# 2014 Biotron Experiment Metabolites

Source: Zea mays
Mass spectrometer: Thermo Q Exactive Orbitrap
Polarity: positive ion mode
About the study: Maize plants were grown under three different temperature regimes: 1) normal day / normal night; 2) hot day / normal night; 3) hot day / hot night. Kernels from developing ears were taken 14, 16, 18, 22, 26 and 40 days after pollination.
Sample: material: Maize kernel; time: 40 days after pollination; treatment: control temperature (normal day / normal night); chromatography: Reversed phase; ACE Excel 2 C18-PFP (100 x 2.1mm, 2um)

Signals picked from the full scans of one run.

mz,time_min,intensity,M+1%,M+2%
89.5074,7.54,1.2e6,-,-
90.5267,7.59,1.2e7,-,-
370.1134,7.59,1.2e6,18,4
81.5212,7.63,6.6e6,-,-
90.5267,7.64,1.1e7,0,-
102.0345,7.65,5.0e7,-,-
110.0206,7.66,1.2e7,-,-
90.5266,7.68,1.1e7,-,-
81.5213,7.69,6.7e6,-,-
90.5266,7.71,1.1e7,0,-
171.0993,7.71,2.0e6,7,-
89.5073,7.71,1.2e6,-,-
199.9880,7.72,1.7e6,-,-
191.0896,7.72,3.0e6,8,-
208.1162,7.73,1.2e7,5,1
110.0206,7.73,1.2e7,-,-
205.0974,7.73,3.1e6,10,-
102.0345,7.77,5.2e7,-,-
110.0206,7.78,1.2e7,-,-
81.5212,7.80,7.1e6,-,-
89.5074,7.82,1.2e6,-,-
102.0345,7.85,5.3e7,-,-
81.5212,7.88,7.0e6,-,-
89.5074,7.88,1.3e6,-,-
90.5265,7.92,1.1e7,-,-
110.0206,7.93,1.3e7,-,-
89.5073,7.93,1.3e6,-,-
81.5212,7.99,6.9e6,-,-
198.1064,8.00,1.3e6,9,-
89.5073,8.05,1.2e6,-,-
90.5265,8.05,1.0e7,-,-
102.0345,8.09,5.6e7,-,-
112.0185,8.09,1.2e6,-,-
81.5212,8.10,7.1e6,-,-
89.5073,8.10,1.2e6,-,-
90.5265,8.10,1.0e7,-,-
81.5211,8.12,7.2e6,-,-
89.5073,8.17,1.2e6,-,-
102.0345,8.19,5.6e7,-,-
90.5265,8.23,9.7e6,-,-
81.5212,8.23,6.8e6,-,-
89.5072,8.24,1.2e6,-,-
89.5072,8.26,1.1e6,-,-
102.0345,8.27,5.6e7,-,-
81.5212,8.27,7.0e6,-,-
81.5211,8.30,7.0e6,-,-
535.1082,8.31,4.2e6,-,-
102.0345,8.36,5.7e7,-,-
81.5212,8.36,7.0e6,-,-
89.5073,8.36,1.2e6,-,-
102.0345,8.40,5.8e7,-,-
81.5212,8.40,7.0e6,-,-
90.5266,8.42,9.4e6,-,-
89.5073,8.44,1.2e6,-,-
81.5212,8.47,7.2e6,-,-
110.5224,8.49,1.1e6,-,-
89.5072,8.49,1.2e6,-,-
90.5265,8.53,8.9e6,-,-
102.0345,8.54,5.8e7,-,-
81.5212,8.54,7.1e6,-,-
194.1153,8.55,2.2e6,-,-
81.5211,8.58,6.6e6,-,-
621.1089,8.60,6.0e6,30,8
123.0491,8.60,1.3e6,-,-
350.5442,8.60,1.3e6,34,-
89.5072,8.60,1.1e6,-,-
102.0345,8.60,5.7e7,-,-
90.5265,8.61,8.7e6,-,-
81.5211,8.61,7.0e6,-,-
90.5265,8.64,8.7e6,-,-
102.0345,8.65,5.7e7,-,-
89.5073,8.72,1.2e6,-,-
81.5211,8.73,7.2e6,-,-
90.5265,8.76,8.7e6,0,-
89.5072,8.76,1.2e6,-,-
102.0345,8.77,6.1e7,-,-
90.5265,8.77,8.7e6,0,-
81.5211,8.77,7.3e6,-,-
89.5072,8.78,1.2e6,-,-
102.0345,8.83,6.2e7,-,-
81.5212,8.83,7.6e6,-,-
90.5265,8.87,8.4e6,0,-
102.0346,8.89,6.1e7,-,-
81.5211,8.91,6.9e6,-,-
185.1149,8.91,3.5e6,8,-
163.1329,8.91,2.1e6,9,-
111.0396,8.92,9.1e6,-,-
460.2211,8.92,2.7e6,30,4
438.2384,8.93,4.3e6,27,4
104.0308,8.94,1.6e6,-,-
147.0442,8.94,1.3e6,10,-
81.5210,8.97,7.1e6,-,-
81.5211,8.99,7.3e6,-,-
89.5072,9.00,1.2e6,-,-
102.0346,9.02,6.2e7,-,-
239.0890,9.05,1.1e6,11,-
81.5211,9.07,7.5e6,-,-
90.5266,9.08,8.3e6,-,-
167.0131,9.11,6.5e6,-,-
89.5072,9.13,1.2e6,-,-
102.0346,9.13,6.3e7,-,-
110.0206,9.13,1.4e7,-,-
90.5266,9.13,8.2e6,-,-
81.5211,9.13,8.1e6,-,-
102.5358,9.13,5.7e6,-,-
89.5073,9.18,1.2e6,-,-
81.5211,9.20,7.9e6,-,-
89.5072,9.20,1.2e6,-,-
89.5072,9.22,1.2e6,-,-
110.0206,9.24,1.3e7,-,-
90.5266,9.27,8.0e6,-,-
90.5265,9.28,7.7e6,-,-
90.5265,9.33,7.4e6,-,-
81.5211,9.34,7.5e6,-,-
89.5072,9.38,1.1e6,-,-
81.5212,9.42,7.6e6,-,-
110.0206,9.44,1.3e7,-,-
81.5211,9.47,7.2e6,-,-
140.0686,9.49,3.1e6,-,-
102.0345,9.50,6.3e7,-,-
110.0207,9.50,1.3e7,-,-
110.5224,9.50,1.1e6,-,-
90.5265,9.50,7.5e6,-,-
81.5211,9.51,7.3e6,-,-
89.5072,9.53,1.1e6,-,-
81.5211,9.55,7.3e6,-,-
90.5265,9.56,6.9e6,0,-
89.5072,9.56,1.1e6,-,-
90.5265,9.58,7.1e6,-,-
81.5211,9.64,7.1e6,-,-
90.5265,9.65,6.9e6,0,-
81.5212,9.74,7.2e6,-,-
81.5211,9.79,7.1e6,-,-
89.5072,9.81,1.1e6,-,-
90.5265,9.83,6.6e6,-,-
90.5266,9.89,6.9e6,0,-
81.5211,9.89,7.2e6,-,-
90.5265,9.92,6.5e6,-,-
89.5072,9.93,1.1e6,-,-
81.5211,9.96,7.2e6,-,-
90.5265,9.96,6.6e6,-,-
89.5072,9.96,1.1e6,-,-
81.5211,10.00,7.1e6,-,-
81.5211,10.07,7.0e6,-,-
90.5265,10.10,6.2e6,-,-
89.5072,10.13,1.1e6,-,-
102.0345,10.14,6.1e7,-,-
81.5211,10.14,7.1e6,-,-
90.5265,10.14,6.3e6,-,-
89.5072,10.15,1.1e6,-,-
81.5211,10.18,7.1e6,-,-
90.5265,10.22,6.2e6,-,-
90.5265,10.23,5.9e6,-,-
89.5072,10.25,1.1e6,-,-
81.5210,10.27,6.9e6,-,-
81.5211,10.32,7.0e6,-,-
213.1464,10.32,2.0e6,10,-
90.5266,10.35,6.2e6,-,-
90.5265,10.41,5.8e6,-,-
123.0492,10.44,2.3e6,-,-
102.0346,10.45,5.9e7,-,-
81.5211,10.45,6.8e6,-,-
81.5211,10.49,7.0e6,-,-
81.5211,10.52,6.6e6,-,-
90.5266,10.52,5.8e6,-,-
122.5477,10.59,1.9e7,-,-
81.5211,10.59,6.7e6,-,-
90.5266,10.60,5.7e6,-,-
94.0458,10.60,2.2e6,-,-
81.5212,10.64,6.5e6,-,-
101.0719,10.69,4.3e6,-,-
244.1906,10.69,1.3e6,13,-
90.5265,10.70,5.6e6,-,-
81.5211,10.73,6.7e6,-,-
102.0346,10.76,5.7e7,-,-
90.5266,10.79,5.3e6,-,-
102.0346,10.82,5.7e7,-,-
102.0346,10.86,5.7e7,-,-
90.5265,10.86,5.5e6,-,-
333.1045,10.88,5.4e6,14,1
81.5211,10.91,6.1e6,-,-
81.5211,10.93,6.0e6,-,-
81.5211,10.96,6.3e6,-,-
90.5265,10.96,5.2e6,-,-
90.5266,10.99,5.2e6,-,-
102.0346,11.05,5.2e7,-,-
81.5211,11.07,6.2e6,-,-
81.5211,11.09,6.0e6,-,-
102.0346,11.15,5.1e7,-,-
90.5266,11.16,4.7e6,-,-
102.0346,11.22,5.1e7,-,-
195.1747,11.23,1.2e6,14,-
101.0719,11.24,5.1e6,-,-
81.5211,11.24,5.8e6,-,-
90.5266,11.24,4.5e6,-,-
102.0346,11.29,4.9e7,-,-
81.5211,11.34,5.5e6,-,-
102.0346,11.35,4.8e7,-,-
101.0719,11.36,5.3e6,-,-
101.0720,11.38,5.0e6,2,-
81.5211,11.39,5.4e6,-,-
101.0719,11.42,5.1e6,-,-
81.5212,11.44,5.6e6,-,-
101.0720,11.49,5.3e6,-,-
250.1782,11.50,1.1e6,-,-
228.1964,11.52,1.3e6,-,-
101.0720,11.53,5.5e6,-,-
90.5267,11.53,4.0e6,-,-
90.5267,11.59,3.9e6,-,-
102.0347,11.60,4.2e7,-,-
101.0721,11.62,5.5e6,2,-
81.5212,11.62,4.9e6,-,-
101.0721,11.67,5.5e6,-,-
81.5213,11.68,4.7e6,-,-
81.5212,11.75,4.6e6,-,-
101.0720,11.79,5.9e6,-,-
102.0346,11.79,4.0e7,-,-
90.5266,11.80,3.4e6,-,-
102.0346,11.82,3.9e7,-,-
90.5267,11.89,3.3e6,-,-
101.0719,11.91,6.2e6,-,-
102.0347,11.94,3.7e7,-,-
101.0719,11.95,6.1e6,-,-
90.5266,11.98,3.1e6,-,-
102.0347,12.05,3.4e7,-,-
101.0719,12.06,6.4e6,-,-
102.0346,12.11,3.3e7,-,-
102.0346,12.14,3.3e7,-,-
101.0718,12.17,6.4e6,-,-
81.5211,12.17,3.7e6,-,-
102.0346,12.17,3.2e7,-,-
110.0207,12.22,6.4e6,-,-
102.0346,12.24,3.1e7,-,-
81.5212,12.24,3.6e6,-,-
101.0718,12.28,6.7e6,-,-
101.0719,12.30,6.7e6,-,-
81.5212,12.31,3.4e6,-,-
101.0718,12.34,7.1e6,-,-
81.5212,12.37,3.3e6,-,-
101.0717,12.38,7.5e6,-,-
101.0718,12.42,7.3e6,-,-
102.0345,12.45,2.7e7,-,-
101.0718,12.48,7.4e6,-,-
129.1279,12.50,1.1e6,9,-
102.0344,12.53,2.5e7,-,-
101.0717,12.57,7.7e6,-,-
354.2857,12.57,1.2e6,19,3
90.5266,12.57,2.2e6,-,-
81.5211,12.62,2.8e6,-,-
200.2013,12.69,1.2e7,13,1
199.1696,12.71,1.2e6,13,-
81.5212,12.74,2.5e6,-,-
102.0345,12.75,2.1e7,-,-
102.0344,12.80,2.0e7,-,-
90.5266,12.83,1.6e6,-,-
473.2656,12.86,2.9e6,-,-
219.1955,12.86,1.2e6,15,-
119.0859,12.87,1.1e6,9,-
415.2119,12.88,1.7e7,25,4
437.1940,12.88,1.4e7,26,4
432.2379,12.88,8.0e6,27,4
105.0429,12.88,3.6e6,-,-
247.5966,12.88,1.5e6,25,-
268.1096,12.88,1.4e6,32,-
851.4000,12.88,1.4e6,48,16
460.2703,12.88,2.8e6,27,5
295.1906,12.88,1.7e6,17,2
453.1674,12.89,1.7e6,25,6
102.0344,12.91,1.5e7,0,-
102.0344,12.94,1.6e7,-,-
101.0717,12.98,8.6e6,-,-
102.0345,12.99,1.6e7,-,-
81.5211,12.99,1.8e6,-,-
90.5266,13.06,1.3e6,-,-
81.5211,13.11,1.6e6,-,-
102.0344,13.13,1.5e7,-,-
478.2930,13.17,1.6e6,26,4
101.0717,13.18,8.9e6,-,-
105.0429,13.20,3.4e6,-,-
140.0684,13.21,1.5e6,-,-
101.0717,13.22,9.0e6,-,-
81.5211,13.22,1.4e6,-,-
102.0344,13.23,1.3e7,-,-
90.5266,13.23,1.2e6,-,-
81.5211,13.25,1.3e6,-,-
102.0344,13.28,1.3e7,-,-
81.5211,13.30,1.4e6,-,-
101.0717,13.32,9.1e6,-,-
104.1077,13.35,3.0e6,6,-
520.3403,13.35,1.0e7,28,5
542.3223,13.35,1.8e6,29,5
279.6474,13.35,1.2e6,5,-
81.5211,13.38,1.1e6,-,-
102.0344,13.38,1.1e7,-,-
102.0344,13.43,1.1e7,-,-
81.5211,13.43,1.1e6,-,-
81.5211,13.47,1.1e6,-,-
105.0429,13.47,3.5e6,-,-
101.0717,13.50,9.5e6,-,-
195.1018,13.52,4.6e6,11,1
101.0717,13.56,9.3e6,-,-
101.0717,13.59,9.5e6,-,-
101.0717,13.63,9.7e6,-,-
101.0717,13.65,9.4e6,-,-
101.0717,13.70,9.6e6,-,-
101.0716,13.74,9.7e6,-,-
399.2501,13.74,1.4e6,20,-
421.2331,13.75,1.3e6,18,4
101.0717,13.79,9.9e6,-,-
102.0344,13.79,7.6e6,-,-
101.0717,13.83,9.8e6,-,-
104.1077,13.86,1.8e6,6,-
496.3397,13.86,3.2e6,25,5
318.2406,13.86,2.3e6,17,2
296.2590,13.86,1.7e6,21,2
102.0344,13.89,6.3e6,-,-
101.0717,13.92,1.0e7,-,-
101.0716,13.96,1.0e7,-,-
105.0429,14.29,4.0e6,-,-
219.1747,14.44,1.1e6,-,-
617.5151,14.47,4.1e6,43,-
958.6456,14.48,1.3e6,-,-
177.1639,14.49,1.2e6,13,-
195.1748,14.49,1.6e6,13,-
964.6065,14.50,1.2e6,-,-
963.6054,14.54,2.1e6,-,-
337.2736,14.54,1.6e6,-,-
101.0715,14.70,1.1e7,-,-
297.2421,14.74,1.4e6,18,2
279.1591,14.85,1.4e6,16,-
110.0206,15.07,6.9e6,-,-
105.0429,15.10,4.4e6,-,-
105.0429,15.14,4.4e6,-,-
101.0715,15.19,1.2e7,-,-
101.0714,15.31,1.2e7,-,-
105.0429,15.31,4.5e6,-,-
105.0428,15.46,4.7e6,-,-
105.0428,15.52,4.7e6,-,-
105.0429,15.54,4.7e6,-,-
101.0715,15.56,1.3e7,-,-
105.0428,15.56,4.7e6,-,-
101.0716,15.62,1.2e7,0,-
101.0716,15.66,1.3e7,-,-
758.5707,15.66,1.8e6,-,-
105.0429,15.95,5.0e6,-,-
105.0429,16.06,5.0e6,-,-
105.0428,16.35,5.1e6,-,-
282.2795,16.40,3.8e6,18,2
808.5851,16.44,1.8e6,49,-
434.2306,16.45,3.2e6,26,-
105.0429,16.49,5.3e6,-,-
105.0428,16.56,5.4e6,-,-
101.0715,16.56,1.5e7,-,-
105.0429,16.63,7.1e6,-,-
101.0715,16.74,2.2e7,-,-
760.5865,16.75,2.0e6,-,-
105.0429,16.81,1.3e7,-,-
110.0205,16.87,4.3e6,-,-
740.5238,16.88,5.7e6,45,12
144.9824,16.89,2.0e6,-,-
84.0644,16.96,2.8e6,-,-
101.0715,16.96,3.1e7,-,-
102.0747,16.98,1.5e6,-,-
105.0429,17.00,1.4e7,-,-
113.0715,17.02,3.2e7,5,-
140.0819,17.02,1.2e7,-,-
109.0764,17.02,2.8e6,7,-
100.0399,17.02,1.2e6,-,-
117.0663,17.02,1.1e6,-,-
96.0688,17.03,2.0e6,5,-
122.0717,17.03,1.9e6,-,-
98.0719,17.03,1.6e6,2,-
149.0949,17.03,1.5e6,-,-
192.1007,17.03,2.3e6,9,-
166.0977,17.03,1.2e6,-,-
151.0741,17.03,1.1e6,-,-
124.0872,17.04,2.8e7,6,-
99.0560,17.04,1.9e7,-,-
163.0978,17.04,2.5e6,8,-
125.0712,17.05,1.0e7,6,-
126.0790,17.05,2.4e6,10,-
197.1034,17.05,2.3e6,8,-
96.0563,17.05,1.4e6,5,-
206.1165,17.05,1.2e6,13,-
97.0767,17.05,1.2e6,5,9
110.0480,17.05,1.1e6,-,-
108.0688,17.05,5.0e7,7,1
174.0903,17.05,1.5e7,9,-
84.0564,17.05,6.0e6,3,-
153.0899,17.06,9.8e6,7,-
138.0663,17.06,1.5e6,7,-
126.0664,17.07,4.8e6,-,-
81.0455,17.08,2.8e7,4,-
229.1325,17.09,1.1e6,13,-
176.1059,17.11,4.6e7,9,-
179.0928,17.11,1.3e7,8,-
112.0636,17.11,1.3e7,5,-
167.0930,17.11,1.3e7,7,-
133.0639,17.11,7.3e6,7,-
202.1089,17.11,3.9e6,11,-
